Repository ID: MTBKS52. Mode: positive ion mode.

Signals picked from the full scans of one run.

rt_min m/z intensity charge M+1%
14.19 183.988 1.2e1 - -
14.19 473.248 8.1e0 - -
14.20 243.887 4.0e1 - -
14.20 100.009 2.3e1 - -
14.20 101.006 1.3e1 - -
14.20 114.013 1.1e1 - -
14.20 124.952 6.7e0 - -
14.20 304.971 2.9e1 - -
14.24 483.268 6.4e1 - -
14.24 115.965 3.1e1 - -
14.24 987.518 1.2e1 - -
14.25 566.548 2.1e1 - -
14.25 354.927 1.0e1 - -
14.26 711.203 1.2e1 - -
14.26 579.178 2.6e1 - -
14.26 536.179 2.6e1 - -
14.26 464.422 1.8e1 - -
14.26 108.019 1.2e1 - -
14.26 645.620 9.1e0 - -
14.28 443.324 3.8e1 - -
14.28 158.963 2.5e1 - -
14.28 538.515 2.0e1 - -
14.29 165.992 2.9e1 - -
14.29 241.880 2.8e1 - -
14.29 646.616 1.3e1 - -
14.29 153.956 1.0e1 - -
14.30 617.428 1.6e1 - -
14.30 337.255 1.3e1 - -
14.30 101.504 1.2e1 - -
14.31 537.190 5.0e1 - -
14.31 562.515 2.7e1 - -
14.31 652.663 1.0e1 - -
14.31 473.228 6.9e0 - -
14.31 113.016 4.0e1 - -
14.31 100.008 1.9e1 - -
14.31 117.959 1.7e1 - -
14.31 300.956 1.4e1 - -
14.31 269.091 9.8e0 - -
14.32 508.484 2.6e1 - -
14.32 576.552 2.6e1 - -
14.33 112.515 4.3e1 - -
14.33 591.528 1.1e1 - -
14.34 540.182 3.5e1 - -
14.34 506.477 2.2e1 - -
14.35 506.250 7.0e1 - -
14.35 143.965 6.7e1 - -
14.35 518.462 2.2e1 - -
14.36 224.998 2.6e1 - -
14.36 114.017 1.2e1 - -
14.37 596.583 1.8e1 - -
14.37 138.979 2.5e1 - -
14.37 124.962 1.3e1 - -
14.37 987.551 1.0e1 - -
14.38 304.982 1.7e1 - -
14.38 101.014 1.5e1 - -
14.38 125.966 1.4e1 - -
14.38 607.587 1.3e1 - -
14.38 553.531 1.2e1 - -
14.38 505.437 1.1e1 - -
14.39 115.964 2.8e1 - -
14.39 658.606 2.0e1 - -
14.40 145.957 3.8e1 - -
14.40 487.364 3.0e1 - -
14.40 140.953 1.1e1 - -
14.41 223.987 8.2e1 - -
14.41 483.266 5.5e1 - -
14.41 604.563 2.9e1 - -
14.41 576.536 2.4e1 - -
14.41 553.531 1.2e1 - -
14.41 100.960 9.7e0 - -
14.41 676.678 8.1e0 - -
14.42 578.181 5.8e1 - -
14.42 185.985 8.1e0 - -
14.42 101.963 8.1e0 - -
14.43 141.992 3.9e1 - -
14.43 645.602 1.0e1 - -
14.44 186.983 4.9e1 - -
14.45 302.978 5.6e1 - -
14.45 399.300 3.5e1 - -
14.45 115.960 3.0e1 - -
14.46 534.486 2.5e1 - -
14.46 448.241 2.1e1 - -
14.46 636.626 2.1e1 - -
14.46 588.578 1.5e1 - -
14.47 526.502 2.2e1 - -
14.47 965.522 1.9e1 - -
14.47 490.447 1.8e1 - -
14.48 607.176 2.0e1 - -
14.48 356.286 1.1e1 - -
14.48 481.438 1.1e1 - -
14.48 290.602 3.4e1 - -
14.48 578.564 3.1e1 - -
14.48 546.504 2.3e1 - -
14.48 144.988 2.1e1 - -
14.48 498.497 2.0e1 - -
14.48 530.460 1.7e1 - -
14.48 521.476 1.4e1 - -
14.48 565.570 1.2e1 - -
14.49 507.260 2.0e1 - -
14.50 182.962 9.3e1 - -
14.50 527.235 3.7e1 - -
14.50 426.404 1.0e1 - -
14.51 113.016 3.9e1 - -
14.51 506.477 3.2e1 - -
14.51 554.548 2.6e1 - -
14.52 284.919 2.3e1 - -
14.52 108.023 7.1e0 - -
14.53 154.967 3.0e1 - -
14.53 101.510 1.7e1 - -
14.54 518.474 2.9e1 - -
14.54 628.544 1.8e1 - -
14.54 676.691 1.8e1 - -
14.54 456.447 1.8e1 - -
14.54 438.416 1.4e1 - -
14.54 698.655 1.2e1 - -
14.54 687.089 1.0e1 - -
14.55 141.956 3.5e1 - -
14.55 154.970 3.2e1 - -
14.55 271.099 1.8e1 - -
14.55 467.425 1.7e1 - -
14.55 584.553 1.4e1 - -
14.55 651.622 1.3e1 - -
14.56 141.977 7.7e1 - -
14.57 178.979 1.4e1 - -
14.57 649.624 1.2e1 - -
14.58 186.977 4.9e1 - -
14.58 165.993 2.9e1 - -
14.58 101.015 1.0e1 - -
14.58 560.513 2.2e1 - -
14.59 137.968 2.3e1 - -
14.59 153.969 1.5e1 - -
14.60 506.241 6.4e1 - -
14.60 145.958 3.8e1 - -
14.60 110.016 3.1e1 - -
14.61 536.516 3.5e1 - -
14.61 524.515 3.0e1 - -
14.61 115.967 2.9e1 - -
14.61 546.504 2.7e1 - -
14.61 603.562 9.1e0 - -
14.62 550.533 2.9e1 - -
14.62 490.441 2.4e1 - -
14.62 674.647 1.9e1 - -
14.63 494.461 4.2e1 - -
14.63 590.557 3.7e1 - -
14.63 478.434 2.5e1 - -
14.63 649.635 1.4e1 - -
14.63 479.430 1.0e1 - -
14.64 483.267 5.9e1 - -
14.64 443.320 1.4e1 - -
14.64 602.568 2.4e1 - -
14.64 117.960 1.2e1 - -
14.65 270.097 4.6e1 - -
14.65 522.501 4.5e1 - -
14.67 538.534 3.5e1 - -
14.67 632.607 3.2e1 - -
14.67 544.503 2.8e1 - -
14.67 464.420 1.3e1 - -
14.68 243.883 4.5e1 - -
14.68 482.454 3.8e1 - -
14.68 112.515 2.8e1 - -
14.68 516.477 1.6e1 - -
14.69 518.460 3.5e1 - -
14.69 588.534 2.7e1 - -
14.69 502.452 1.8e1 - -
14.70 312.258 5.9e1 - -
14.70 562.519 3.6e1 - -
14.70 100.012 2.6e1 - -
14.70 610.594 2.5e1 - -
14.70 537.165 1.9e1 - -
14.71 140.996 7.2e1 - -
14.71 141.981 6.7e1 - -
14.71 550.530 4.3e1 - -
14.71 608.603 3.9e1 - -
14.71 650.655 2.5e1 - -
14.71 535.493 2.1e1 - -
14.71 125.969 1.9e1 - -
14.71 495.493 1.8e1 - -
14.71 533.474 1.7e1 - -
14.71 519.453 1.5e1 - -
14.71 689.691 7.1e0 - -
14.72 630.598 2.0e1 - -
14.72 154.966 1.6e1 - -
14.72 720.685 1.0e1 - -
14.73 552.547 5.1e1 - -
14.73 533.482 2.0e1 - -
14.73 558.499 1.9e1 - -
14.73 583.579 1.6e1 - -
14.74 660.618 2.8e1 - -
14.74 144.985 2.6e1 - -
14.75 482.469 5.7e1 - -
14.75 578.563 5.3e1 - -
14.75 561.512 2.5e1 - -
14.76 465.257 6.4e1 - -
14.76 112.518 5.1e1 - -
14.77 447.247 6.1e1 - -
14.77 590.554 3.6e1 - -
14.77 509.502 2.8e1 - -
14.77 527.220 2.7e1 - -
14.77 470.484 2.6e1 - -
14.77 101.502 1.3e1 - -
